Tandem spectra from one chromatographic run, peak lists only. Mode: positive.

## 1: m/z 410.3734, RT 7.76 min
strong (>30%): 352.304
medium (5-30%): 392.173 393.242
weak (<5%): 312.389 347.106 350.316 353.376 366.311 369.075 374.326 391.183 401.650

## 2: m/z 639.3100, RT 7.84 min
strong (>30%): 527.186 583.249
medium (5-30%): 394.090 395.091 526.184 582.245 639.311
weak (<5%): 337.024 338.027 339.029 393.087 470.121 471.124 525.174

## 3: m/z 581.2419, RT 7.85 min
strong (>30%): 337.024 393.087 525.181 581.244
medium (5-30%): 147.117 239.047 394.090 469.119 526.185
weak (<5%): 189.164 295.110 338.028 470.122

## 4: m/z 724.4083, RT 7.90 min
strong (>30%): 637.493 638.245
medium (5-30%): 179.084 260.136 269.175 424.510 438.321 521.346 582.313 593.365 598.392 599.348 602.224 638.959 659.120 665.395 666.224 668.369 675.388 676.556 678.446 681.649 689.492 692.478 694.627 706.396 707.324
weak (<5%): 557.861

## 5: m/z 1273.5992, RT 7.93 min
strong (>30%): 581.243
medium (5-30%): 337.020 393.085 525.180 637.308
weak (<5%): 94.874 165.986 210.944 243.295 245.106 281.823 291.210 303.210 324.251 326.166 334.701 469.081 523.683 605.551 689.749 697.843 698.371 838.745 924.936 936.958 999.394 1063.834 1245.894

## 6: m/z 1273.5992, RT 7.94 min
strong (>30%): 581.223 637.282
medium (5-30%): 525.162
weak (<5%): 469.078

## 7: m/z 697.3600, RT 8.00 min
strong (>30%): 659.286
medium (5-30%): 184.074 365.032 469.097 525.157 526.163 581.244 589.950 612.263 660.288 669.503
weak (<5%): 177.112 242.233 242.248 421.138

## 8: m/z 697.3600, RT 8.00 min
strong (>30%): 637.247
medium (5-30%): 638.240 659.277 660.345 688.485
weak (<5%): 639.183 641.264

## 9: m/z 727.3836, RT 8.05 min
strong (>30%): 369.182 613.268 669.331
medium (5-30%): 313.120 370.186 557.207 614.272 670.336
weak (<5%): 558.209 659.284 727.390

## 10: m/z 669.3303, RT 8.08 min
strong (>30%): 313.121 369.184 557.209 613.271 669.334
medium (5-30%): 181.027 245.095 283.110 314.125 370.187 558.211 614.275
weak (<5%): 189.032 227.048 284.114 297.126 339.173 353.189 383.199 501.146 615.280

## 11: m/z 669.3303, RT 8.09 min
strong (>30%): 558.655 613.255 614.015
medium (5-30%): 370.339
weak (<5%): 560.677

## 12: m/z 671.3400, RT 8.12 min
strong (>30%): 369.183 370.186 371.188 558.210 559.212 614.272 615.275 671.339
medium (5-30%): 181.026 182.029 245.094 283.109 284.113 313.120 314.124 315.126 557.207 613.266
weak (<5%): 183.030 189.031 227.047 246.097 285.115 340.176 354.192 384.202 502.147 503.149

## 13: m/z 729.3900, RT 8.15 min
strong (>30%): 670.370
medium (5-30%): 669.455 671.357

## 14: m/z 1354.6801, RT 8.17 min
strong (>30%): 669.353 686.237 691.463 692.381 775.180 1297.290
medium (5-30%): 898.566 1018.877 1136.454 1221.874 1270.003 1294.593 1336.284
weak (<5%): 545.490 613.121 707.339 1042.008

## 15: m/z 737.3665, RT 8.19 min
strong (>30%): 369.182 557.206 613.268 669.331
medium (5-30%): 313.120
weak (<5%): 181.026 245.093 283.109

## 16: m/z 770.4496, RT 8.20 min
strong (>30%): 669.328
medium (5-30%): 670.364
weak (<5%): 671.371

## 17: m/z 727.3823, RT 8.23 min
strong (>30%): 613.269 669.331
medium (5-30%): 96.917 104.115 135.053 301.226 347.929 369.183 407.068 557.204 656.251
weak (<5%): 106.070 142.867 148.142 198.227 226.873 262.292 294.039 296.854 457.239

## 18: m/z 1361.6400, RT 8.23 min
strong (>30%): 691.313 692.317 693.321
weak (<5%): 97.873 132.908 156.149 207.905 222.085 230.202 324.277 441.051 469.922 486.835 558.193 562.984 599.182 709.618 724.135 770.539 1032.082 1163.237

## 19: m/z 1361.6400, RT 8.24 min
strong (>30%): 691.291 692.278 693.269

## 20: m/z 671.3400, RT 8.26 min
strong (>30%): 369.182 370.185 371.188 558.209 559.212 614.272 615.275 671.338
medium (5-30%): 181.026 182.029 245.094 246.097 283.109 284.112 313.119 314.123 315.125 557.206 613.266
weak (<5%): 183.030 189.031 227.047 285.114 340.175 383.197 384.200 502.146 503.148

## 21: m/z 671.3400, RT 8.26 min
strong (>30%): 614.368 615.261
medium (5-30%): 369.241 370.247 558.268 559.246 613.506
weak (<5%): 371.231

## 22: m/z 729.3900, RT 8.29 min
strong (>30%): 670.311 671.284
medium (5-30%): 669.317

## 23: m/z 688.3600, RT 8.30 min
strong (>30%): 96.025 105.861 139.127 149.985 174.881 218.098 495.080 554.361 575.687 627.143 643.336 656.220

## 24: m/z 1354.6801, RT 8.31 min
strong (>30%): 691.443 1076.703 1277.020
medium (5-30%): 439.273 601.185 669.357 686.761 775.536 835.382 858.347 882.440 918.178 984.976 994.185 1014.627 1064.587 1135.913 1225.693 1227.359 1268.812 1272.962 1294.950 1310.884
weak (<5%): 1264.514 1297.456

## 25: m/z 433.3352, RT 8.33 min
strong (>30%): 163.117 205.105 206.111 223.138
medium (5-30%): 162.111 191.112 204.099 372.309 373.315
weak (<5%): 133.084 134.090 136.106 163.095 164.101 173.079 190.105 192.096 414.320 415.329

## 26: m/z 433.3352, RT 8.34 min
strong (>30%): 223.148 401.306
medium (5-30%): 205.150 206.115 372.333 373.334 400.338 414.359 415.330
weak (<5%): 163.145

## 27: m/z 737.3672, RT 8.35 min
strong (>30%): 369.182 557.206 613.268 669.330
medium (5-30%): 313.119
weak (<5%): 181.026 184.073 245.094 283.109

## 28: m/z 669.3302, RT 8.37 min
strong (>30%): 313.120 369.182 557.206 613.268 669.331
medium (5-30%): 181.026 245.094 283.109
weak (<5%): 189.031 227.047 339.172 353.188 383.198 501.144

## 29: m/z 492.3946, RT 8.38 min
strong (>30%): 433.296 434.248 447.360 460.307 474.241 475.255 483.078
medium (5-30%): 209.155 221.998 251.779 311.085 332.325 345.203 355.296 357.130 362.259 373.175 392.923 407.931 429.080 432.280 436.145 449.434 454.169 459.528 462.257 463.074 471.354

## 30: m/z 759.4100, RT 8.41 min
strong (>30%): 401.208 701.358
medium (5-30%): 241.062 245.094 371.198 402.212 702.361
weak (<5%): 301.156 645.296

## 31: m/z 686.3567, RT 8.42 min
strong (>30%): 184.073 367.166 368.169 569.399 571.406
medium (5-30%): 117.157 133.083 255.234 293.795 313.264 386.215 427.518 478.779 543.565 556.201 581.287 593.268 616.559

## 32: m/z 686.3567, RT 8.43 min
strong (>30%): 669.351
medium (5-30%): 468.084 571.406 626.344 627.335 668.286
weak (<5%): 184.084 462.393 463.350 569.473 601.223 612.113 628.388 630.235 650.306 651.425 654.486

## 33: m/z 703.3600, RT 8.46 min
strong (>30%): 245.094 401.209 402.212 403.214
medium (5-30%): 189.031 190.035 241.063 242.066 246.097 247.099
weak (<5%): 101.059 243.067 301.156 302.159

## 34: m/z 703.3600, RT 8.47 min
strong (>30%): 401.343 402.199
medium (5-30%): 403.125 646.307
weak (<5%): 189.070 241.088 245.125 246.129 371.237 372.225

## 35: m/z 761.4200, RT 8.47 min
strong (>30%): 401.209 402.212 403.214
medium (5-30%): 189.031 241.062 242.066 245.094 246.095 372.201 693.317 694.319 695.318 702.362 703.363
weak (<5%): 301.155 302.158 315.132 345.147 371.194 691.610

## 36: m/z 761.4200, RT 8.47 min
strong (>30%): 702.366
medium (5-30%): 701.568 703.270

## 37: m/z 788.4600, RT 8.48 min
strong (>30%): 401.208 701.358
medium (5-30%): 241.062 245.093
weak (<5%): 301.156 371.200 430.205 645.298 695.316

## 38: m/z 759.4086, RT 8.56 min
strong (>30%): 401.208
medium (5-30%): 241.062 245.093 701.357
weak (<5%): 189.031 301.157 371.199

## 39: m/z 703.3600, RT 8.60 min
strong (>30%): 245.094 401.209 402.212 403.215
medium (5-30%): 189.031 190.035 241.062 242.066 246.097 247.099
weak (<5%): 101.060 243.067 301.156 302.159

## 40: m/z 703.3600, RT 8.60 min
strong (>30%): 401.280 402.185 403.139
medium (5-30%): 646.300
weak (<5%): 189.037 241.075 245.086 246.109 371.200 372.215 647.274

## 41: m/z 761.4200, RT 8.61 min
strong (>30%): 401.209 402.212
medium (5-30%): 184.072 241.062 245.094 246.096 403.213 693.315 694.316 695.317 702.366 703.365
weak (<5%): 131.853 172.028 213.813 217.243 256.962 346.025 475.699 684.008

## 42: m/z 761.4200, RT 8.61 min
strong (>30%): 702.338 703.276
medium (5-30%): 701.416

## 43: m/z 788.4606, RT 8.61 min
strong (>30%): 401.208
medium (5-30%): 241.061 245.093 701.359
weak (<5%): 93.049 105.985 112.936 183.883 189.031 206.061 206.221 212.217 264.849 324.653 362.437 373.042 398.933 448.398 548.471 555.121 788.453

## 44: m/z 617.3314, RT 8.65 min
strong (>30%): 195.042 321.050 433.271
medium (5-30%): 127.015 227.068 598.397
weak (<5%): 164.099 424.042 436.441 481.134 552.807 557.191

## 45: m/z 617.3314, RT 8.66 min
strong (>30%): 491.380 559.272
medium (5-30%): 599.249
weak (<5%): 557.148 558.345 559.984 581.103 600.326

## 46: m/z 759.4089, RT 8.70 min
strong (>30%): 401.208
medium (5-30%): 241.062 245.093 701.359
weak (<5%): 189.031 301.156 371.198

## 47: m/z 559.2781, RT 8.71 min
strong (>30%): 195.042 321.050 433.271
medium (5-30%): 165.031
weak (<5%): 127.015 314.124

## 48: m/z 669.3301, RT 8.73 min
strong (>30%): 313.120 369.183 557.207 613.270 669.332
medium (5-30%): 181.026 245.094 283.110 614.275
weak (<5%): 189.031 227.047 339.172 353.188 370.186 383.198 501.145 558.210

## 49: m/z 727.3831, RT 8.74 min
strong (>30%): 239.032 427.188 613.266 669.334
medium (5-30%): 369.181 371.126 393.442 415.011 428.190 532.279 557.202 614.278 615.214 670.330 671.271 672.273 705.948
weak (<5%): 152.011 229.194 276.043

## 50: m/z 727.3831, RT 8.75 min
strong (>30%): 427.139 669.273 671.174
weak (<5%): 428.079 615.201 667.451 668.362 670.449 672.060 691.239 695.361 708.997 718.484

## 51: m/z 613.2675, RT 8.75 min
strong (>30%): 313.120 557.208 613.270
medium (5-30%): 181.026 227.047 245.094 283.110 314.124 369.183 501.145 558.210
weak (<5%): 175.016 189.031 239.047 241.063 257.058 297.126 327.136 370.187

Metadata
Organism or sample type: Homo sapiens
Instrument: LTQ Velos ETD
Material: cerebrospinal fluid
Clinical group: reference population (no known metabolic disease)
Method: lipidomics LC-MS/MS positive mode
Study: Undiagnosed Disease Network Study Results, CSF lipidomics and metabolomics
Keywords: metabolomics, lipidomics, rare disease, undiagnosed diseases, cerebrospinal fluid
